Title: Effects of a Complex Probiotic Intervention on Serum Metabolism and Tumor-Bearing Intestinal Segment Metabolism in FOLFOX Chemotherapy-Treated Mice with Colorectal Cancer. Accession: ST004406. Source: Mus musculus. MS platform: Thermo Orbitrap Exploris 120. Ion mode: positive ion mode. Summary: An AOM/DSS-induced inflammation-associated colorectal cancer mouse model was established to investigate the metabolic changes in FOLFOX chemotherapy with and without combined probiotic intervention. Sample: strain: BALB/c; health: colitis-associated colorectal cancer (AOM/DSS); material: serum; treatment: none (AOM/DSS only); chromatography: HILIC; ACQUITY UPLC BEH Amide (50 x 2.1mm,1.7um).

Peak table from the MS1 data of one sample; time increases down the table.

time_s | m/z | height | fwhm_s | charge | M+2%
116 | 1059.733 | 2.1e6 | 3 | - | -
116 | 118.746 | 2.0e6 | 3 | - | -
116 | 116.527 | 1.5e6 | 3 | - | -
116 | 524.687 | 1.2e6 | 3 | - | -
116 | 136.086 | 1.1e6 | 3 | - | -
116 | 149.023 | 6.6e5 | 5 | - | -
116 | 100.622 | 2.6e6 | 3 | - | -
116 | 909.548 | 2.5e6 | 3 | - | -
116 | 116.415 | 2.5e6 | 3 | - | -
116 | 564.440 | 2.3e6 | 3 | - | -
116 | 925.520 | 2.2e6 | 3 | - | -
116 | 705.554 | 2.1e6 | 3 | - | -
116 | 131.094 | 1.6e6 | 4 | - | -
116 | 104.107 | 1.6e6 | 7 | - | -
116 | 118.410 | 1.2e6 | 3 | - | -
117 | 116.191 | 2.8e6 | 3 | - | -
117 | 1053.688 | 2.5e6 | 3 | 1 | -
117 | 534.355 | 1.1e6 | 3 | - | -
117 | 130.590 | 1.1e6 | 3 | - | -
118 | 115.744 | 3.3e6 | 3 | - | -
118 | 104.107 | 2.0e6 | 4 | - | -
118 | 502.328 | 3.1e6 | 5 | - | -
118 | 115.631 | 2.3e6 | 3 | - | -
118 | 113.301 | 2.3e6 | 6 | - | -
118 | 504.346 | 2.1e6 | 3 | - | -
118 | 130.086 | 1.9e6 | 5 | - | -
118 | 618.309 | 1.1e6 | 3 | - | -
119 | 1027.666 | 2.0e6 | 3 | - | -
119 | 127.031 | 1.9e6 | 3 | - | -
120 | 124.086 | 2.6e6 | 4 | - | -
120 | 861.547 | 2.2e6 | 3 | - | -
120 | 605.549 | 1.9e6 | 2 | - | -
120 | 866.577 | 1.8e6 | 2 | - | -
120 | 442.351 | 1.0e6 | 3 | - | -
120 | 110.409 | 2.9e6 | 3 | - | -
120 | 1029.628 | 2.4e6 | 4 | - | -
120 | 496.625 | 2.4e6 | 4 | - | -
120 | 124.210 | 1.4e6 | 3 | - | -
120 | 527.816 | 1.0e6 | 3 | - | -
120 | 124.083 | 7.2e5 | 4 | - | -
121 | 1004.718 | 3.2e6 | 3 | - | -
121 | 577.516 | 2.6e6 | 3 | - | -
121 | 554.392 | 2.3e6 | 4 | - | -
121 | 506.325 | 2.0e6 | 3 | - | -
121 | 594.308 | 1.7e6 | 4 | - | -
121 | 464.312 | 8.9e5 | 3 | - | -
122 | 963.638 | 3.3e6 | 2 | - | -
122 | 532.281 | 2.2e6 | 2 | - | -
122 | 995.607 | 2.0e6 | 2 | - | -
122 | 949.624 | 3.1e6 | 3 | 1 | -
122 | 492.309 | 2.7e6 | 3 | - | -
122 | 416.337 | 1.9e6 | 2 | - | -
122 | 574.316 | 9.7e5 | 3 | - | -
122 | 582.320 | 6.8e5 | 2 | - | -
122 | 377.146 | 6.6e5 | 3 | - | -
122 | 784.583 | 6.0e5 | 5 | 1 | -
122 | 731.606 | 3.6e5 | 3 | 1 | -
122 | 889.574 | 3.3e5 | 3 | - | -
123 | 540.366 | 3.1e6 | 3 | 1 | -
123 | 931.578 | 3.0e6 | 3 | 1 | -
123 | 504.343 | 3.0e6 | 3 | 1 | -
123 | 516.249 | 2.9e6 | 3 | 1 | -
123 | 758.570 | 2.3e6 | 7 | 1 | -
123 | 138.055 | 2.0e6 | 4 | - | -
123 | 490.291 | 1.8e6 | 3 | 1 | -
123 | 506.265 | 1.6e6 | 3 | - | -
123 | 414.322 | 1.3e6 | 3 | - | -
123 | 813.684 | 1.2e6 | 4 | 1 | -
123 | 436.282 | 1.2e6 | 3 | - | -
123 | 576.330 | 9.0e5 | 3 | - | -
123 | 313.273 | 7.1e5 | 3 | - | -
123 | 810.601 | 6.8e5 | 6 | 1 | 29
123 | 171.149 | 6.0e5 | 35 | - | -
123 | 538.232 | 5.2e5 | 2 | - | -
123 | 170.117 | 5.2e5 | 3 | - | -
123 | 466.293 | 5.0e5 | 3 | - | -
123 | 566.322 | 4.9e5 | 5 | - | -
123 | 122.071 | 4.3e5 | 24 | - | -
123 | 582.293 | 3.8e5 | 3 | - | -
123 | 550.385 | 3.4e5 | 3 | - | -
123 | 921.589 | 3.2e5 | 3 | - | -
123 | 527.381 | 2.8e5 | 3 | - | -
123 | 834.602 | 2.3e5 | 5 | - | -
123 | 526.431 | 2.3e5 | 9 | - | -
123 | 610.184 | 2.1e5 | 10 | - | -
123 | 199.180 | 2.0e5 | 32 | - | -
123 | 685.203 | 1.7e5 | 8 | - | -
123 | 672.409 | 1.7e5 | 6 | - | -
123 | 628.501 | 1.4e5 | 9 | - | -
124 | 584.371 | 2.5e6 | 3 | 1 | -
124 | 492.249 | 2.4e6 | 3 | 1 | -
124 | 452.277 | 1.6e6 | 3 | 1 | -
124 | 558.320 | 1.5e6 | 3 | 1 | 45
124 | 786.601 | 1.4e6 | 7 | 1 | 22
124 | 760.583 | 1.3e6 | 7 | 1 | -
124 | 562.326 | 1.1e6 | 3 | 1 | -
124 | 466.329 | 1.1e6 | 3 | 1 | -
124 | 782.570 | 1.0e6 | 6 | 1 | -
124 | 326.196 | 9.8e5 | 3 | - | -
124 | 412.306 | 9.1e5 | 3 | 1 | -
124 | 248.168 | 7.0e5 | 3 | - | -
124 | 498.257 | 5.9e5 | 3 | - | -
124 | 88.076 | 5.7e5 | 24 | - | -
124 | 925.519 | 5.3e5 | 3 | - | -
124 | 806.569 | 4.9e5 | 6 | 1 | -
124 | 219.076 | 4.3e5 | 8 | - | -
124 | 909.545 | 4.0e5 | 5 | - | -
124 | 86.060 | 4.0e5 | 10 | - | -
124 | 490.327 | 3.8e5 | 3 | - | -
124 | 514.294 | 3.7e5 | 3 | - | -
124 | 186.222 | 3.3e5 | 10 | - | -
124 | 632.314 | 3.1e5 | 3 | - | -
124 | 808.583 | 3.0e5 | 5 | - | -
124 | 72.081 | 2.8e5 | 34 | - | -
124 | 130.159 | 2.7e5 | 21 | - | -
124 | 539.390 | 2.7e5 | 3 | - | -
124 | 927.532 | 2.1e5 | 3 | - | -
124 | 188.023 | 1.9e5 | 5 | - | -
124 | 155.118 | 1.8e5 | 31 | - | -
124 | 658.510 | 1.8e5 | 8 | - | -
124 | 790.557 | 1.7e5 | 5 | - | -
124 | 903.576 | 1.4e5 | 5 | - | -
124 | 358.259 | 2.1e6 | 3 | 1 | -
124 | 288.217 | 1.9e6 | 3 | - | -
124 | 85.076 | 1.3e6 | 16 | - | -
124 | 169.076 | 9.7e5 | 16 | - | -
124 | 275.142 | 6.0e5 | 2 | - | -
124 | 479.230 | 5.8e5 | 5 | 1 | -
124 | 100.039 | 5.5e5 | 16 | - | -
124 | 203.081 | 4.7e5 | 10 | - | -
124 | 130.065 | 4.5e5 | 15 | - | -
124 | 159.076 | 4.0e5 | 9 | - | -
124 | 211.039 | 4.0e5 | 6 | - | -
124 | 163.050 | 3.7e5 | 34 | - | -
124 | 588.365 | 3.6e5 | 5 | - | -
124 | 381.253 | 3.5e5 | 5 | - | -
124 | 440.279 | 2.8e5 | 3 | - | -
124 | 694.422 | 2.7e5 | 5 | - | -
124 | 920.586 | 2.7e5 | 3 | - | -
124 | 99.055 | 2.6e5 | 33 | - | -
124 | 570.458 | 2.3e5 | 12 | - | -
124 | 145.076 | 2.1e5 | 26 | - | -
124 | 228.196 | 1.9e5 | 20 | - | -
124 | 92.037 | 1.7e5 | 34 | - | -
124 | 189.066 | 1.5e5 | 15 | - | -
124 | 130.050 | 1.4e5 | 7 | - | -
124 | 205.086 | 1.4e5 | 33 | - | -
124 | 139.123 | 1.3e5 | 33 | - | -
124 | 114.055 | 1.1e5 | 33 | - | -
125 | 584.335 | 2.6e6 | 3 | 1 | 14
125 | 114.066 | 6.6e5 | 34 | - | -
125 | 462.335 | 5.7e5 | 3 | - | -
125 | 452.313 | 5.3e5 | 3 | - | -
125 | 129.066 | 4.1e5 | 33 | - | -
125 | 658.287 | 3.3e5 | 3 | - | -
125 | 140.118 | 2.4e5 | 33 | - | -
125 | 170.012 | 1.4e5 | 5 | - | -
125 | 88.022 | 1.2e5 | 33 | - | -
125 | 376.143 | 9.5e4 | 3 | - | -
125 | 233.092 | 8.2e4 | 9 | - | -
125 | 191.118 | 7.9e4 | 5 | - | -
126 | 240.102 | 2.8e6 | 5 | 1 | -
126 | 440.314 | 1.8e6 | 3 | 1 | -
126 | 386.290 | 1.6e6 | 3 | 1 | -
126 | 171.092 | 3.1e5 | 16 | - | -
126 | 196.080 | 2.7e5 | 3 | - | -
126 | 308.140 | 2.4e5 | 3 | - | -
126 | 169.061 | 2.3e5 | 34 | - | -
126 | 146.081 | 8.0e4 | 6 | - | -
126 | 344.228 | 7.3e4 | 38 | - | -
126 | 118.032 | 1.2e6 | 15 | - | -
126 | 388.306 | 1.0e6 | 3 | 1 | -
126 | 297.145 | 8.9e5 | 3 | - | -
126 | 552.403 | 7.3e5 | 3 | 1 | -
126 | 583.255 | 5.4e5 | 7 | - | -
126 | 274.274 | 4.7e5 | 34 | 1 | -
126 | 352.151 | 4.2e5 | 5 | - | -
126 | 226.159 | 3.0e5 | 75 | - | -
126 | 84.044 | 2.9e5 | 30 | - | -
126 | 162.066 | 2.6e5 | 14 | - | -
126 | 177.066 | 2.3e5 | 30 | - | -
126 | 370.174 | 2.2e5 | 3 | - | -
126 | 356.243 | 1.9e5 | 7 | - | -
126 | 716.436 | 1.6e5 | 8 | - | -
126 | 150.055 | 9.8e4 | 31 | - | -
126 | 290.269 | 9.6e4 | 31 | - | -
126 | 115.050 | 9.5e4 | 19 | - | -
126 | 141.066 | 8.4e4 | 30 | - | -
126 | 248.132 | 7.0e4 | 3 | - | -
126 | 244.191 | 6.3e4 | 17 | - | -
127 | 128.082 | 1.4e6 | 23 | - | -
127 | 319.127 | 1.0e6 | 4 | - | -
127 | 384.275 | 1.0e6 | 3 | 1 | -
127 | 332.218 | 9.4e5 | 4 | 1 | -
127 | 534.319 | 4.3e5 | 4 | - | -
127 | 143.082 | 2.7e5 | 32 | - | -
127 | 598.291 | 2.5e5 | 3 | - | -
127 | 354.200 | 1.7e5 | 3 | - | -
127 | 149.071 | 1.7e5 | 33 | - | -
127 | 137.107 | 1.4e5 | 20 | - | -
127 | 552.330 | 1.4e5 | 3 | - | -
127 | 140.082 | 1.1e5 | 30 | - | -
127 | 342.202 | 9.3e4 | 3 | - | -
128 | 279.134 | 1.7e6 | 3 | - | -
128 | 439.365 | 9.2e5 | 3 | - | -
128 | 335.101 | 7.1e5 | 4 | 1 | -
128 | 286.201 | 4.1e5 | 6 | 1 | -
128 | 524.278 | 3.7e5 | 3 | - | -
128 | 97.076 | 3.5e5 | 34 | - | -
128 | 101.071 | 2.4e5 | 33 | - | -
128 | 549.320 | 1.5e5 | 3 | - | -
128 | 167.082 | 1.1e5 | 34 | - | -
128 | 183.076 | 8.2e4 | 6 | - | -
128 | 145.097 | 7.6e4 | 15 | - | -
128 | 512.371 | 1.3e6 | 3 | 1 | -
128 | 562.350 | 1.2e6 | 4 | 1 | 8
128 | 258.108 | 4.9e5 | 4 | - | -
128 | 126.066 | 3.4e5 | 5 | - | -
128 | 536.371 | 3.3e5 | 3 | - | -
128 | 158.129 | 2.3e5 | 34 | - | -
128 | 180.066 | 1.9e5 | 6 | - | -
128 | 206.118 | 1.6e5 | 5 | - | -
128 | 296.064 | 1.4e5 | 3 | - | -
128 | 168.066 | 1.1e5 | 20 | - | -
129 | 125.071 | 1.1e6 | 31 | - | -
129 | 578.322 | 6.9e5 | 3 | - | -
129 | 510.321 | 2.0e5 | 3 | - | -
129 | 135.092 | 1.9e5 | 12 | - | -
129 | 188.082 | 1.9e5 | 33 | - | -
129 | 354.227 | 1.3e5 | 3 | - | -
129 | 204.077 | 1.3e5 | 30 | - | -
129 | 716.938 | 1.1e5 | 8 | - | -
129 | 222.087 | 8.1e4 | 9 | - | -
129 | 643.455 | 6.3e4 | 4 | - | -
130 | 413.349 | 9.9e5 | 3 | - | -
130 | 150.064 | 6.9e5 | 28 | 1 | -
130 | 500.278 | 6.2e5 | 3 | - | -
130 | 186.112 | 2.6e5 | 6 | - | -
130 | 166.038 | 2.1e5 | 22 | - | -
130 | 738.449 | 1.4e5 | 9 | 2 | -
130 | 139.048 | 1.3e5 | 19 | - | -
130 | 299.118 | 1.3e5 | 4 | - | -
130 | 346.166 | 1.2e5 | 4 | - | -
130 | 224.092 | 8.5e4 | 3 | - | -
131 | 160.133 | 1.5e6 | 4 | 1 | -
131 | 536.335 | 1.1e6 | 6 | 1 | -
131 | 526.351 | 4.2e5 | 3 | - | -
131 | 508.340 | 3.4e5 | 3 | - | -
131 | 273.049 | 2.9e5 | 4 | - | -
131 | 216.113 | 2.8e5 | 4 | - | -
131 | 274.201 | 2.3e5 | 4 | - | -
131 | 199.087 | 2.0e5 | 4 | - | -
131 | 257.074 | 1.7e5 | 4 | - | -
131 | 760.463 | 9.6e4 | 9 | 2 | -
131 | 101.107 | 9.1e4 | 12 | - | -
131 | 600.331 | 9.0e4 | 3 | - | -
131 | 113.046 | 8.7e4 | 31 | - | -
131 | 181.109 | 8.2e4 | 30 | - | -
131 | 333.171 | 1.1e6 | 3 | 1 | -
131 | 316.145 | 8.7e5 | 4 | 1 | -
131 | 360.275 | 6.0e5 | 3 | - | -
131 | 358.259 | 5.5e5 | 3 | - | -
131 | 189.114 | 2.4e5 | 7 | - | -
131 | 187.087 | 6.7e4 | 6 | - | -
132 | 426.322 | 3.2e6 | 4 | 1 | 4
132 | 534.318 | 7.4e5 | 4 | 1 | -
132 | 355.264 | 6.4e5 | 4 | 1 | -
132 | 373.274 | 6.1e5 | 4 | 1 | -
132 | 550.291 | 3.5e5 | 3 | - | -
132 | 99.092 | 2.9e5 | 12 | - | -
132 | 265.118 | 1.4e5 | 3 | - | -
132 | 372.275 | 1.3e5 | 3 | - | -
132 | 259.116 | 9.9e4 | 4 | - | -
132 | 224.074 | 9.0e4 | 3 | - | -
132 | 146.092 | 8.7e4 | 18 | - | -
132 | 237.133 | 6.8e4 | 3 | - | -
133 | 498.320 | 1.2e6 | 3 | - | -
133 | 538.351 | 5.2e5 | 4 | 1 | -
133 | 218.129 | 2.2e5 | 2 | - | -
133 | 576.331 | 2.6e5 | 4 | 1 | -
133 | 376.143 | 2.3e5 | 4 | - | -
133 | 237.149 | 1.0e5 | 3 | - | -
133 | 782.476 | 7.3e4 | 9 | 2 | -
134 | 146.027 | 1.7e6 | 4 | 1 | 5
134 | 185.071 | 8.9e5 | 5 | 1 | -
134 | 202.098 | 7.5e5 | 5 | 1 | -
134 | 180.102 | 2.2e5 | 7 | - | -
134 | 624.315 | 9.7e4 | 4 | - | -
134 | 134.118 | 7.3e4 | 7 | - | -
134 | 100.022 | 6.6e4 | 4 | - | -
135 | 112.050 | 1.2e6 | 3 | 1 | -
135 | 205.097 | 7.2e5 | 3 | - | -
135 | 255.080 | 3.3e5 | 4 | - | -
135 | 174.079 | 1.5e5 | 20 | - | -
135 | 238.053 | 1.1e5 | 3 | - | -
135 | 340.137 | 9.1e4 | 3 | - | -
135 | 578.346 | 6.6e4 | 3 | - | -
136 | 108.056 | 2.9e6 | 33 | 1 | -
136 | 131.082 | 9.5e5 | 32 | 1 | -
136 | 806.570 | 6.4e5 | 3 | 1 | -
136 | 330.228 | 6.1e5 | 3 | 1 | -
136 | 783.574 | 5.1e5 | 3 | - | -
136 | 808.584 | 3.4e5 | 3 | 1 | -
136 | 538.388 | 2.1e5 | 3 | - | -
136 | 195.113 | 9.3e4 | 4 | - | -
136 | 88.112 | 7.8e4 | 21 | - | -
136 | 542.340 | 7.3e4 | 5 | 3 | -
136 | 487.179 | 3.3e6 | 3 | 1 | -
136 | 282.049 | 1.6e6 | 4 | 1 | 7
136 | 266.075 | 1.6e6 | 4 | 1 | -
136 | 130.098 | 6.7e5 | 13 | - | -
136 | 97.040 | 4.9e5 | 24 | - | -
136 | 220.137 | 3.7e5 | 2 | - | -
136 | 81.045 | 3.4e5 | 34 | - | -
136 | 172.097 | 2.1e5 | 4 | - | -
136 | 552.330 | 1.5e5 | 3 | - | -
136 | 114.128 | 1.2e5 | 5 | - | -
136 | 272.186 | 9.9e4 | 6 | - | -
136 | 557.012 | 9.8e4 | 6 | 3 | -
136 | 342.228 | 8.9e4 | 3 | - | -
136 | 357.154 | 8.1e4 | 3 | - | -
136 | 571.688 | 7.3e4 | 6 | 3 | -
137 | 194.037 | 2.1e6 | 3 | 1 | 32
137 | 211.063 | 7.7e5 | 3 | - | -
137 | 400.270 | 4.8e5 | 4 | 1 | -
137 | 152.071 | 2.4e5 | 23 | - | -
137 | 213.060 | 2.3e5 | 3 | - | -
137 | 267.059 | 1.9e5 | 4 | - | -
137 | 206.118 | 1.7e5 | 4 | - | -
137 | 283.033 | 7.4e4 | 3 | - | -
137 | 174.149 | 6.9e4 | 4 | - | -
138 | 402.286 | 8.2e5 | 4 | 1 | -
138 | 332.244 | 8.0e5 | 3 | - | -
138 | 144.066 | 6.0e5 | 7 | 1 | -
138 | 512.372 | 3.7e5 | 2 | - | -
138 | 365.161 | 2.3e5 | 3 | - | -
139 | 175.063 | 7.6e5 | 3 | - | -
139 | 510.356 | 2.2e5 | 3 | - | -
139 | 102.066 | 1.9e5 | 16 | - | -
139 | 150.077 | 1.7e5 | 4 | - | -
139 | 412.306 | 1.4e5 | 3 | - | -
139 | 178.086 | 1.2e5 | 2 | - | -
139 | 120.056 | 9.8e4 | 30 | - | -
139 | 158.118 | 9.6e4 | 7 | - | -
139 | 328.212 | 8.9e4 | 7 | - | -
139 | 498.356 | 7.7e5 | 2 | - | -
139 | 294.170 | 5.7e5 | 3 | - | -
139 | 285.131 | 8.8e4 | 4 | - | -
139 | 168.074 | 7.8e4 | 26 | - | -
140 | 258.109 | 3.6e5 | 4 | - | -
140 | 236.165 | 2.6e5 | 5 | - | -
140 | 398.254 | 1.5e5 | 5 | - | -
141 | 87.092 | 3.2e5 | 11 | - | -
141 | 87.055 | 2.6e5 | 33 | - | -
141 | 151.087 | 2.5e5 | 14 | - | -
141 | 359.150 | 1.1e5 | 4 | - | -
141 | 119.064 | 1.1e5 | 10 | - | -
141 | 216.077 | 9.8e4 | 21 | - | -
142 | 70.029 | 6.0e5 | 30 | - | -
142 | 129.102 | 5.7e5 | 3 | - | -
142 | 304.177 | 1.8e5 | 3 | - | -
142 | 347.151 | 1.7e5 | 3 | 1 | -
142 | 108.048 | 1.3e5 | 4 | - | -
142 | 292.950 | 1.2e5 | 4 | - | -
142 | 276.976 | 9.5e4 | 4 | - | -
142 | 250.038 | 8.7e4 | 4 | - | -
142 | 184.108 | 6.9e4 | 27 | - | -
142 | 412.268 | 6.8e4 | 7 | - | -
142 | 88.087 | 6.6e4 | 3 | - | -
142 | 316.212 | 4.1e5 | 6 | 1 | -
142 | 234.070 | 2.1e5 | 2 | - | -
142 | 260.053 | 1.4e5 | 9 | - | -
142 | 292.158 | 1.1e5 | 3 | - | -
142 | 176.082 | 9.6e4 | 9 | - | -
142 | 139.098 | 9.3e4 | 4 | - | -
142 | 156.102 | 7.0e4 | 4 | - | -
142 | 167.118 | 6.4e4 | 3 | - | -
143 | 130.098 | 9.6e5 | 4 | - | -
143 | 153.063 | 3.0e5 | 28 | - | -
143 | 112.087 | 2.0e5 | 15 | - | -
143 | 688.347 | 1.6e5 | 3 | - | -
143 | 360.145 | 9.0e4 | 7 | - | -
143 | 174.112 | 8.3e4 | 4 | - | -
144 | 258.170 | 3.4e5 | 5 | - | -
144 | 99.092 | 2.8e5 | 15 | - | -
144 | 664.346 | 2.7e5 | 4 | 1 | -
144 | 248.103 | 2.2e5 | 8 | - | -
144 | 644.378 | 1.5e5 | 4 | - | -
145 | 244.079 | 2.7e5 | 8 | - | -
145 | 366.228 | 2.0e5 | 3 | - | -
145 | 332.244 | 1.4e5 | 3 | - | -
145 | 182.027 | 1.2e5 | 3 | - | -
145 | 139.915 | 9.9e4 | 28 | - | -
145 | 175.087 | 3.0e6 | 6 | 1 | -
145 | 172.063 | 1.9e6 | 5 | - | -
145 | 83.060 | 9.3e5 | 33 | - | -
145 | 155.060 | 4.4e5 | 5 | - | -
145 | 640.346 | 3.0e5 | 3 | - | -
145 | 176.147 | 2.3e5 | 4 | - | -
145 | 245.100 | 1.9e5 | 4 | - | -
